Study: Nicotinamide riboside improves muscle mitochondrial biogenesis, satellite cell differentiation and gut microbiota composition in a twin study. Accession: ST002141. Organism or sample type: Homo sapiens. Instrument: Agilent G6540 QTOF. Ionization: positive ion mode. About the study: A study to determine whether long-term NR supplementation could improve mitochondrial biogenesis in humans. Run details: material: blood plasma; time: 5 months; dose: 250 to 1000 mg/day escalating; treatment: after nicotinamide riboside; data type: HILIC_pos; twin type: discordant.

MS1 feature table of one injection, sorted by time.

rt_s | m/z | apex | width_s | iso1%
74 | 605.385 | 4.9e2 | 10 | -
74 | 352.325 | 4.4e2 | 7 | -
74 | 600.334 | 4.2e2 | 2 | -
74 | 790.586 | 4.2e2 | 5 | -
75 | 612.250 | 2.0e3 | 3 | -
75 | 1043.703 | 1.7e3 | 4 | -
75 | 560.310 | 1.2e3 | 4 | -
75 | 578.418 | 1.1e3 | 4 | -
75 | 593.333 | 9.9e2 | 5 | -
75 | 621.274 | 9.0e2 | 3 | 60
75 | 504.345 | 8.6e2 | 4 | -
75 | 346.133 | 7.1e2 | 4 | -
75 | 354.127 | 7.1e2 | 3 | -
75 | 409.374 | 7.0e2 | 5 | -
75 | 109.076 | 5.6e2 | 12 | -
75 | 119.089 | 4.4e2 | 12 | -
76 | 258.171 | 2.0e3 | 4 | 21
76 | 585.374 | 1.0e3 | 4 | -
76 | 717.554 | 1.0e3 | 6 | -
76 | 502.329 | 9.7e2 | 5 | -
76 | 565.566 | 6.0e2 | 10 | -
76 | 788.619 | 4.7e2 | 10 | -
76 | 538.536 | 4.0e2 | 6 | -
76 | 611.241 | 1.9e3 | 4 | -
76 | 244.192 | 1.8e3 | 10 | -
76 | 609.230 | 1.3e3 | 3 | -
76 | 591.320 | 1.1e3 | 4 | -
76 | 428.337 | 1.1e3 | 18 | -
76 | 601.263 | 4.1e2 | 5 | -
77 | 558.295 | 1.9e3 | 3 | -
77 | 610.234 | 1.5e3 | 3 | -
77 | 596.368 | 1.1e3 | 3 | -
77 | 604.383 | 1.0e3 | 7 | -
77 | 619.259 | 9.7e2 | 4 | -
77 | 719.569 | 8.5e2 | 7 | 53
77 | 1131.571 | 4.4e2 | 4 | -
77 | 115.087 | 4.3e2 | 4 | -
77 | 334.308 | 4.2e2 | 5 | -
77 | 384.347 | 1.5e3 | 16 | -
77 | 566.453 | 1.3e3 | 5 | 48
